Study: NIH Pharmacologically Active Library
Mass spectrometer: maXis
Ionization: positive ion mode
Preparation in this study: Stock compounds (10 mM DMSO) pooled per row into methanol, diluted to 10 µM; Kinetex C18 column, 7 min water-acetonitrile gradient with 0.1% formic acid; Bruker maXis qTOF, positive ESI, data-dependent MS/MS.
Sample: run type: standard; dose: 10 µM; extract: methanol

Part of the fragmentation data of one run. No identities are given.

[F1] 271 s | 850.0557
807.9986 <100> 809.0140 <47> 734.8096 <30> 158.1056 <30> 705.9431 <30> 388.9911 <29> 292.9133 <29> 617.5699 <27> 485.6798 <27> 675.0875 <26> 466.8514 <25> 555.6757 <25> 635.9659 <24> 656.9919 <23> 664.7537 <23> 592.0179 <21> 280.1888 <21> 412.8582 <21> 577.7302 <21> 666.7514 <21> 703.5179 <21> 809.9654 <21>

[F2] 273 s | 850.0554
808.0079 <100> 675.9658 <40> 460.9783 <24> 430.7364 <23> 619.1931 <23> 512.9532 <21> 186.9280 <19> 700.7015 <19> 486.0438 <19> 510.7872 <19> 779.0994 <19> 808.9938 <18> 675.9749 <17> 445.2397 <15> 360.9444 <14> 486.8998 <14> 517.0680 <14> 524.9683 <14> 653.8529 <14> 572.1036 <13> 676.9555 <13> 347.8720 <12>

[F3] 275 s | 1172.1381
251.1245 <100> 250.1800 <23> 943.9691 <16> 211.0973 <16> 251.2370 <16> 944.0169 <15> 233.1390 <14> 252.1276 <14> 136.8190 <13> 269.1390 <13> 259.1794 <13> 253.1240 <13> 193.9369 <11> 253.0480 <11> 687.4302 <11> 804.3162 <11> 932.3126 <11> 107.9669 <11> 249.1498 <11> 251.2023 <11> 946.0324 <10> 694.7028 <10>

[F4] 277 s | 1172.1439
251.1262 <100> 943.9662 <20> 944.0206 <18> 253.1365 <14> 801.3776 <13> 249.7784 <12> 252.1304 <11> 237.0665 <11> 107.9669 <11> 85.0561 <10> 189.0975 <10> 70.0189 <10> 783.8226 <9> 842.9607 <9> 869.6111 <9> 251.1753 <8> 477.4290 <8> 702.9102 <8> 943.8946 <8> 269.1422 <8> 1050.9797 <8> 775.4421 <7>

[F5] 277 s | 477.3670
250.1772 <100> 266.1487 <36> 251.1227 <21> 251.1760 <19> 308.1346 <12> 385.2063 <11> 226.0490 <11> 173.1266 <10> 188.1407 <9> 190.9577 <9> 265.0308 <9> 210.1354 <9> 329.0708 <9> 340.7956 <8> 114.9741 <8> 267.1606 <8> 289.0900 <8> 252.1842 <8> 250.7923 <7> 235.2771 <7> 217.1960 <7> 218.1680 <7>

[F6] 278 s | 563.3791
563.3720 <100> 442.3798 <9> 468.2927 <9> 333.2400 <7> 107.9669 <7> 545.3548 <6> 254.9193 <6> 271.1606 <6> 488.3894 <6> 333.1669 <6> 387.2285 <6> 334.8693 <6> 561.3100 <6> 250.8459 <6> 335.1972 <5> 130.0623 <5> 337.0947 <5> 346.4218 <5> 368.9783 <5> 401.0817 <5> 553.4348 <5> 213.1031 <5>

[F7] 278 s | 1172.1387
251.1259 <100> 944.0052 <29> 252.1257 <21> 250.1718 <20> 201.9563 <12> 386.8643 <12> 107.9648 <12> 870.8265 <12> 135.0137 <12> 185.8844 <11> 251.0792 <11> 929.8464 <10> 155.0918 <10> 186.9088 <9> 741.5413 <9> 795.7532 <9> 1124.2484 <9> 182.8226 <8> 946.0054 <8> 629.7617 <8> 759.6938 <8> 904.8300 <8>

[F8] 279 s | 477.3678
250.1746 <100> 252.1779 <17> 392.8613 <14> 251.1859 <13> 266.1433 <13> 457.1060 <13> 276.9463 <13> 475.3221 <13> 251.1247 <12> 252.1147 <12> 286.9890 <12> 134.0580 <11> 249.1497 <11> 390.8480 <11> 248.1673 <10> 463.1042 <10> 304.1820 <10> 202.0610 <9> 160.1063 <9> 373.2034 <9> 211.1088 <9> 329.0130 <9>

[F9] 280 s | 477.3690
250.1786 <100> 251.1738 <23> 81.9065 <13> 244.1454 <13> 203.1744 <13> 301.2110 <11> 421.0060 <11> 95.0086 <10> 415.7544 <10> 475.3178 <9> 439.0289 <9> 170.8766 <8> 219.1716 <8> 268.1994 <8> 402.1666 <8> 474.3290 <8> 215.8196 <8> 236.1327 <8> 371.1223 <8> 114.0902 <7> 230.0162 <7> 313.2108 <7>

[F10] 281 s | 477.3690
250.1765 <100> 251.1777 <40> 161.8664 <15> 301.0451 <14> 227.0165 <14> 240.9001 <14> 156.9388 <13> 135.0021 <12> 320.1456 <12> 303.0410 <12> 354.9569 <12> 252.1829 <11> 319.0355 <11> 429.2791 <11> 265.8414 <11> 249.1748 <11> 308.0752 <11> 191.0787 <10> 273.0385 <10> 363.9375 <10> 424.8124 <9> 448.0806 <9>

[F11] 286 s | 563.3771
563.3694 <100> 331.9946 <30> 561.3549 <30> 367.8437 <29> 158.1555 <25> 410.8181 <25> 296.1032 <25> 370.2104 <23> 245.1260 <22> 202.1091 <21> 236.2062 <21> 196.0742 <20> 443.0960 <20> 118.9562 <19> 212.1454 <19> 265.1702 <19> 277.1484 <18> 140.1330 <17> 448.1209 <17> 479.3314 <17> 164.0362 <17> 414.2786 <16>

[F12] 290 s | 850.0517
807.9943 <100> 128.9547 <47> 189.0345 <45> 261.1439 <44> 544.9736 <43> 451.9588 <42> 537.4172 <42> 208.9656 <41> 299.9341 <41> 437.1874 <41> 368.8864 <40> 809.0641 <39> 354.8031 <37> 358.8862 <35> 606.7062 <34> 513.8547 <33> 723.8116 <33> 622.0187 <32> 659.9686 <32> 379.8848 <32> 810.0098 <32> 172.0702 <31>

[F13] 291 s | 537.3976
123.0789 <100> 341.8619 <77> 153.0043 <76> 174.0181 <76> 448.0281 <74> 507.4995 <74> 135.0021 <71> 301.0589 <68> 233.0143 <66> 250.1780 <65> 412.1867 <65> 453.9430 <65> 282.8734 <61> 317.2569 <60> 394.8599 <60> 526.7387 <60> 339.0122 <58> 363.8920 <56> 451.9758 <53> 535.3134 <53> 239.0902 <52> 312.8586 <52>

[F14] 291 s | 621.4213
621.4143 <100> 158.9775 <21> 507.4950 <20> 215.0308 <16> 530.7570 <16> 240.9650 <16> 331.2116 <16> 217.0758 <15> 313.1861 <15> 294.1337 <14> 342.2447 <14> 556.2242 <14> 312.8868 <14> 476.8029 <14> 615.5134 <14> 476.1425 <13> 544.0959 <13> 545.3641 <12> 279.1167 <12> 400.9541 <12> 495.2175 <12> 134.9166 <12>

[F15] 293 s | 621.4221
621.4182 <100> 273.1702 <3> 332.2014 <3> 231.9128 <2> 121.0340 <2> 247.1275 <2> 523.9926 <2> 571.5227 <2> 452.4034 <2> 359.2447 <2> 331.2232 <2> 343.2840 <2> 164.9297 <2> 205.0284 <2> 480.1902 <2> 140.0812 <2> 523.9470 <2> 616.3743 <2> 220.9314 <2> 517.8917 <2> 517.9325 <2> 614.7928 <2>

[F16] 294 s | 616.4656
102.0950 <100> 404.8053 <79> 280.3285 <77> 240.9311 <76> 378.3039 <71> 396.8202 <69> 333.9449 <68> 401.0060 <66> 463.3999 <65> 216.8911 <60> 312.1269 <60> 133.0873 <58> 184.1599 <56> 257.8800 <55> 315.1866 <55> 404.1208 <55> 487.3037 <55> 559.2985 <53> 521.1217 <52> 307.9077 <50> 596.3190 <48> 444.8070 <45>

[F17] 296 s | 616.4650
233.1662 <100> 245.0823 <94> 261.1471 <84> 551.0118 <80> 581.9614 <80> 354.8513 <73> 266.8678 <71> 349.6893 <71> 560.9562 <71> 159.1381 <69> 248.1547 <69> 240.9588 <65> 281.9869 <59> 391.8716 <59> 76.8933 <55> 193.0480 <55> 247.1681 <51> 613.3967 <51> 329.1284 <49> 565.1689 <49> 492.9435 <47> 455.7749 <45>

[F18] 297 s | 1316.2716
395.2664 <100> 396.2639 <61> 944.0001 <32> 869.8809 <30> 413.3083 <28> 315.1122 <23> 345.0414 <23> 649.4219 <23> 236.1632 <22> 1101.8114 <22> 904.0158 <21> 413.2788 <20> 885.2577 <20> 1013.9269 <18> 393.2834 <18> 413.2965 <17> 406.8500 <16> 758.0543 <16> 943.2583 <16> 1088.1848 <16> 944.9760 <14> 1042.9359 <14>

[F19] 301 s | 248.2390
248.2367 <100> 204.1827 <28> 120.0840 <23> 106.0808 <20> 162.1324 <19> 99.8828 <18> 205.1879 <18> 176.1381 <17> 177.1407 <16> 106.0601 <15> 116.9287 <15> 148.1128 <15> 172.1015 <14> 136.0866 <13> 204.9514 <11> 190.1499 <10> 197.8311 <5>

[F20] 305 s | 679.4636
679.4572 <100> 676.6239 <22> 645.1992 <20> 276.0562 <19> 564.4835 <19> 410.8061 <18> 503.8967 <18> 604.3997 <17> 406.8663 <17> 519.9094 <17> 387.1895 <16> 414.9190 <15> 199.0761 <15> 516.0003 <14> 604.1844 <13> 649.0876 <13> 524.1248 <13> 675.5164 <13> 124.0768 <13> 379.1983 <12> 437.1960 <12> 477.0813 <12>

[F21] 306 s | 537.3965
319.9278 <100> 185.9577 <85> 276.8934 <79> 115.0510 <75> 169.9906 <69> 454.9269 <69> 251.9378 <67> 381.9476 <66> 323.2228 <64> 366.9091 <64> 399.2225 <64> 297.9624 <62> 376.4634 <62> 191.0210 <61> 245.9588 <61> 407.1192 <61> 411.9404 <61> 455.9494 <61> 221.0822 <59> 297.1659 <59> 341.9356 <59> 348.1689 <57>

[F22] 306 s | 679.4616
679.4607 <100> 649.9752 <6> 430.2531 <6> 484.9647 <5> 378.1684 <5> 548.3663 <5> 227.0286 <5> 378.8925 <5> 437.1710 <5> 519.0701 <5> 390.1087 <5> 216.9791 <5> 349.3025 <4> 365.9414 <4> 509.4519 <4> 676.0648 <4> 588.1527 <4> 439.0248 <4> 543.7758 <4> 243.1544 <4> 663.5017 <4> 483.9265 <4>

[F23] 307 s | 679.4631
679.4589 <100> 139.0654 <3> 361.9886 <3> 126.0690 <3> 536.5826 <3> 637.8490 <3> 476.7422 <2> 288.9040 <2> 466.7994 <2> 217.9858 <2> 271.1377 <2> 285.1711 <2> 302.8748 <2> 338.9573 <2> 140.0788 <2> 557.9201 <2> 429.2917 <2> 586.0789 <2> 645.2748 <2> 373.1573 <2> 622.3963 <2> 545.3921 <2>

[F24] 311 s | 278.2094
207.1003 <100> 276.1652 <94> 105.0053 <83> 163.0944 <83> 98.9719 <74> 121.0625 <70> 124.9877 <66> 159.0704 <66> 179.0664 <66> 144.9280 <64> 214.0251 <64> 161.1203 <58> 255.0274 <57> 198.9272 <49> 217.9300 <28> 176.1408 <25> 234.9537 <15>

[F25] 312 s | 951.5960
437.1926 <100> 438.1978 <56> 439.1977 <15> 537.3852 <11> 436.9838 <9> 437.1169 <8> 221.0556 <7> 290.0248 <7> 411.0643 <7> 272.3156 <7> 781.9683 <7> 208.7931 <6> 290.8050 <6> 538.3989 <6> 815.0880 <6> 360.2829 <6> 649.0622 <6> 273.9273 <6> 438.2521 <6> 530.8489 <6> 215.9396 <6> 328.1364 <6>

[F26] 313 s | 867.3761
453.1659 <100> 454.1673 <21> 455.1672 <14> 437.1872 <8> 411.6859 <7> 452.0478 <6> 392.9796 <6> 683.3500 <6> 453.3097 <5> 492.0161 <5> 281.3123 <5> 379.8810 <5> 585.8476 <5> 90.1014 <5> 341.1043 <4> 384.6830 <4> 406.2802 <4> 442.4426 <4> 453.2345 <4> 561.9468 <4> 380.0556 <4> 603.0645 <4>

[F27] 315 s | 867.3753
453.1666 <100> 454.1732 <40> 455.1625 <16> 351.9147 <8> 437.2049 <8> 830.0027 <7> 447.5394 <7> 388.0983 <6> 322.7183 <6> 506.8493 <6> 365.3626 <6> 454.8065 <6> 657.8636 <6> 301.8778 <5> 452.7587 <5> 175.1357 <5> 680.6675 <5> 438.1783 <5> 780.3990 <5> 653.0178 <5> 357.7973 <5> 433.2925 <5>

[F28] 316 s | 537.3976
233.8657 <100> 247.0774 <89> 288.0689 <85> 314.2014 <80> 370.2078 <80> 428.8339 <80> 106.9950 <78> 237.2503 <78> 359.7615 <76> 315.1087 <75> 115.0809 <71> 106.9682 <69> 369.1924 <69> 372.1583 <69> 171.0119 <67> 203.9127 <67> 278.9073 <67> 321.9251 <67> 404.8532 <65> 326.8684 <64> 433.9434 <64> 471.1957 <64>

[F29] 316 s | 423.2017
423.1992 <100> 278.0371 <31> 149.0056 <23> 175.1147 <23> 316.1200 <19> 210.9671 <17> 298.0929 <17> 247.1087 <16> 355.1744 <16> 364.9710 <15> 162.0919 <15> 218.9595 <15> 291.9940 <15> 421.2224 <15> 279.1865 <14> 240.9001 <13> 313.7993 <13> 241.0948 <12> 295.1894 <12> 305.8365 <12> 355.4070 <12> 128.0522 <11>

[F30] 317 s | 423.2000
423.1973 <100> 263.1000 <22> 284.6942 <19> 73.0234 <17> 146.8295 <17> 171.9241 <17> 268.9725 <16> 336.9633 <15> 184.0060 <15> 233.1572 <15> 341.1964 <15> 235.0087 <14> 212.8999 <12> 310.1505 <10> 261.0605 <10> 195.0694 <10> 333.1816 <10> 360.7742 <9> 189.0647 <6> 282.1811 <3>
